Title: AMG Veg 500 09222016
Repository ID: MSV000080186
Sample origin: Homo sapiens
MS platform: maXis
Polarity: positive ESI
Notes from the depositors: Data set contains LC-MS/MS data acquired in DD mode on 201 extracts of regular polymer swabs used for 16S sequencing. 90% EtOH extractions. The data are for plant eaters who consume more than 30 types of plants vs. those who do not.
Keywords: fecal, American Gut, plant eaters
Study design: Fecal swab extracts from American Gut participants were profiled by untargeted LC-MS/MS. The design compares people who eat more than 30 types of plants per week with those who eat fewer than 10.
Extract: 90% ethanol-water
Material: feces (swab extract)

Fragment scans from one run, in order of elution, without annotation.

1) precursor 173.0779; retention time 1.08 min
Dominant, over 50% at m/z 173.0776.
Major, 20 to 50% at m/z 150.0133.
Minor, 5 to 20% at m/z 84.9592,99.0021,107.0264,111.0413,113.9659,138.9946,149.9724,155.1090.

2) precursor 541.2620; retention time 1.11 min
Dominant, over 50% at m/z 539.2682,541.2611.
Minor, 5 to 20% at m/z 481.2636.
Trace, up to 5% at m/z 95.0124,124.0358,196.0512,330.0313,368.1939,437.2480,453.1692,482.2663,498.4942,507.4889,526.2123,539.1893.

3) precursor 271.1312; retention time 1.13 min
Dominant, over 50% at m/z 271.1311.
Minor, 5 to 20% at m/z 145.0167,161.0631,163.0339,181.0385,205.0909,207.0525,249.1171,251.0779.
Trace, up to 5% at m/z 133.0748,144.0731,168.0501,189.1737,196.0869,198.0879,219.0820,225.1193,259.0899.

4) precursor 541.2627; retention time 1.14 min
Dominant, over 50% at m/z 539.2689,541.2634.
Minor, 5 to 20% at m/z 481.2657,507.5030.
Trace, up to 5% at m/z 255.0336,437.2411,482.2723,539.1962.

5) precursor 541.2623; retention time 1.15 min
Dominant, over 50% at m/z 539.2684,541.2642.
Minor, 5 to 20% at m/z 481.2628.
Trace, up to 5% at m/z 177.1110,437.2489,451.4831,482.2647,498.4955,507.4947,539.1688.

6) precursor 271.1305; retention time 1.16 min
Dominant, over 50% at m/z 271.1311.
Minor, 5 to 20% at m/z 89.0583,100.9941,137.0131,148.0537,159.9516,161.0635,163.0302,181.0367,183.0786,205.0979,207.0467,225.0623,251.0775.
Trace, up to 5% at m/z 124.0701,155.0191,167.0310,170.9873.

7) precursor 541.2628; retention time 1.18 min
Dominant, over 50% at m/z 539.2662,541.2616.
Minor, 5 to 20% at m/z 481.2624,482.2644.
Trace, up to 5% at m/z 483.2549,539.1716.

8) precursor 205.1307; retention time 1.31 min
Dominant, over 50% at m/z 205.1292.
Minor, 5 to 20% at m/z 93.0668,114.9720,119.0850,128.9484,131.0332,132.0493,134.9711,136.9535,144.0533,163.0744,178.1037,179.1196,181.9512.
Trace, up to 5% at m/z 127.0013,188.0662.

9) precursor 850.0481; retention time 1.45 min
Dominant, over 50% at m/z 807.9996.
Major, 20 to 50% at m/z 809.0038.
Minor, 5 to 20% at m/z 245.9351,246.9208,451.9572,543.9612,655.9725,656.0056,675.9824,850.0489.
Trace, up to 5% at m/z 154.1831,175.9884,227.9232,243.9442,291.9378,431.9523,497.1631,693.9958.

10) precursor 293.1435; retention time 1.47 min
Dominant, over 50% at m/z 293.1425.
Minor, 5 to 20% at m/z 121.0992,161.0627,163.0501,163.1267,175.1058,181.0386,189.0474,211.0436,211.1378,248.1119,249.0611,251.0787,271.1306,274.1671,277.0951,287.0374,291.1407.

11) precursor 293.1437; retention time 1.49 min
Dominant, over 50% at m/z 293.1436.
Minor, 5 to 20% at m/z 150.9805,163.0290,174.0669,181.0389,194.0749,207.0518,211.1248,212.1018,226.9876,231.1674,236.8990,239.0394,249.1672,251.0764,263.9950,271.0233,271.9138.

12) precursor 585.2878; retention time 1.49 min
Dominant, over 50% at m/z 583.2925,585.2858.
Minor, 5 to 20% at m/z 99.0443,213.0682,256.0546,367.4200,408.8246,498.4974,502.1922,525.2912,560.7565,582.1907.
Trace, up to 5% at m/z 202.1316,337.0504,349.0750,415.9723,481.2554,494.0451.

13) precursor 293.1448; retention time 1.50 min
Dominant, over 50% at m/z 293.1431.
Minor, 5 to 20% at m/z 144.0759,164.0358,180.9994,181.0433,189.0435,205.0866,207.0538,239.1311,245.8947,248.1161,251.0827,270.9933,271.1291,275.1518.
Trace, up to 5% at m/z 213.0970,229.1004,282.0572.

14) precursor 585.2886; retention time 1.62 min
Dominant, over 50% at m/z 583.2943,585.2873.
Minor, 5 to 20% at m/z 525.2889,526.3010.
Trace, up to 5% at m/z 131.0388,216.0687,225.0126,229.0559,344.1172,437.2417,440.9899,515.2618,527.2856,534.9452,541.5807.

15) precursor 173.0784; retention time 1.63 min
Dominant, over 50% at m/z 173.0781.
Major, 20 to 50% at m/z 145.0768.
Minor, 5 to 20% at m/z 84.9601,97.9924,149.9395,150.0163,161.0874.
Trace, up to 5% at m/z 116.0001,119.9539,127.9782,137.9685,140.0273,142.9852,147.0764,150.1858,156.1357,168.0254,170.0893.

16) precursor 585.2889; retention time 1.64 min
Dominant, over 50% at m/z 583.2940,585.2933.
Minor, 5 to 20% at m/z 525.2850.
Trace, up to 5% at m/z 129.1045,160.1134,174.8196,179.0813,207.9334,257.1258,317.1711,321.9519,384.0975,492.5212,526.2794,540.2706,561.5659,582.5907.

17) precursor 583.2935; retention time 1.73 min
Dominant, over 50% at m/z 583.2936.
Minor, 5 to 20% at m/z 525.2922.
Trace, up to 5% at m/z 134.0601,163.0912,181.0289,191.1000,216.0776,256.2286,314.0512,389.4814,391.1175,406.1429,418.0976,467.1624,473.2784,502.1470,510.0533,581.2202.

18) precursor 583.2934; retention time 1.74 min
Dominant, over 50% at m/z 583.2935.
Major, 20 to 50% at m/z 525.2903.
Minor, 5 to 20% at m/z 526.2954.
Trace, up to 5% at m/z 120.0779,163.0758,193.0806,280.1158,294.1245,295.1653,347.0415,348.1739,358.2227,368.0365,389.1730,431.1256,433.1956,489.7639,501.1508.

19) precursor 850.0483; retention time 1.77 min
Dominant, over 50% at m/z 807.9998.
Minor, 5 to 20% at m/z 245.9377,247.9293,563.9635,675.9756,809.0076.
Trace, up to 5% at m/z 112.0066,180.9738,182.9695,232.9210,248.9126,317.9405,342.9136,348.9683,381.1080,529.9905,553.9552,850.0478.

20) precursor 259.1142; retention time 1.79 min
Dominant, over 50% at m/z 259.1157.
Minor, 5 to 20% at m/z 84.9381,97.0885,109.0267,117.0885,123.1212,133.1039,168.9229,174.1120,176.1179,181.1317,185.0400,208.0227,220.9304,226.0714,228.0519,240.2383,252.9486.

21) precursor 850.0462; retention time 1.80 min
Dominant, over 50% at m/z 808.0009.
Major, 20 to 50% at m/z 809.0042.
Minor, 5 to 20% at m/z 175.9838,245.9375,246.9237,247.9332,248.9092,339.9379,563.9617,675.9763,850.0463.
Trace, up to 5% at m/z 155.9801,235.9741,264.9247,583.9791,631.8724,655.9636,665.0339.

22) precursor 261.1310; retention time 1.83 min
Dominant, over 50% at m/z 261.1273.
Major, 20 to 50% at m/z 125.0630.
Minor, 5 to 20% at m/z 86.0953,147.0447,178.0151,180.9595,184.9454,209.0072,237.9469,251.8991,256.8942.

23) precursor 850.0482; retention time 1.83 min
Dominant, over 50% at m/z 807.9988.
Minor, 5 to 20% at m/z 245.9367,543.9625,563.9589,675.9827,808.9962,850.0441.
Trace, up to 5% at m/z 149.9505,175.9897,182.9660,212.9182,227.9248,234.9661,247.9339,248.9122,299.9310,319.9358,695.9913.

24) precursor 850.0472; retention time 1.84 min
Dominant, over 50% at m/z 808.0021.
Minor, 5 to 20% at m/z 227.9293,243.9403,245.9342,299.9259,319.9298,359.9433,655.9907,675.9773,676.9860,808.9946,850.0493.
Trace, up to 5% at m/z 230.9318,234.9679,248.9192,337.9426,441.1038,570.8807.

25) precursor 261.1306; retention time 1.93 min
Dominant, over 50% at m/z 261.1275.
Minor, 5 to 20% at m/z 99.0223,110.0566,164.0735,185.1129,186.0573,186.9329,192.2109,211.0642,217.0020,221.0695,225.1478,230.9887,237.9051.

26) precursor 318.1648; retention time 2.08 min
Dominant, over 50% at m/z 318.1673.
Major, 20 to 50% at m/z 89.0585,133.0856.
Minor, 5 to 20% at m/z 101.0587,111.0423,124.0831,160.0743,185.0267,196.1381,212.1495,213.1035,222.9634,273.1690,286.0817,293.8990,298.0847,302.9458,305.8963.

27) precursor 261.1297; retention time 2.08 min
Dominant, over 50% at m/z 261.1297.
Minor, 5 to 20% at m/z 79.0553,93.9331,141.0284,144.1055,151.1230,192.9745,201.0901,238.1413,250.9996.
Trace, up to 5% at m/z 198.8496.

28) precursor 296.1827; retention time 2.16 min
Dominant, over 50% at m/z 89.0592,133.0863.
Major, 20 to 50% at m/z 80.0560,124.0778.
Minor, 5 to 20% at m/z 87.0430,107.0686,109.0636,127.0511,146.0998,161.0723,166.9806,177.1130,181.0364,186.0976,231.0772,237.1044,291.8875,294.1346.

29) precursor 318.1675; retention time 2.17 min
Dominant, over 50% at m/z 318.1670.
Minor, 5 to 20% at m/z 89.0559,102.0665,130.0666,133.0885,134.0923,144.0806,171.0932,178.1147,195.0919,198.1072,271.1152,290.0934,316.1548.
Trace, up to 5% at m/z 158.1164,159.0913,236.0786,257.2368.

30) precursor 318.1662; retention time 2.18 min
Dominant, over 50% at m/z 318.1659.
Minor, 5 to 20% at m/z 89.0589,90.0628,133.0831,302.1557,316.1581.
Trace, up to 5% at m/z 124.0828,134.0876,150.9660,157.0271,177.1135,188.0926,189.0471,196.0770,209.0602,243.0528,274.0263,314.7559.
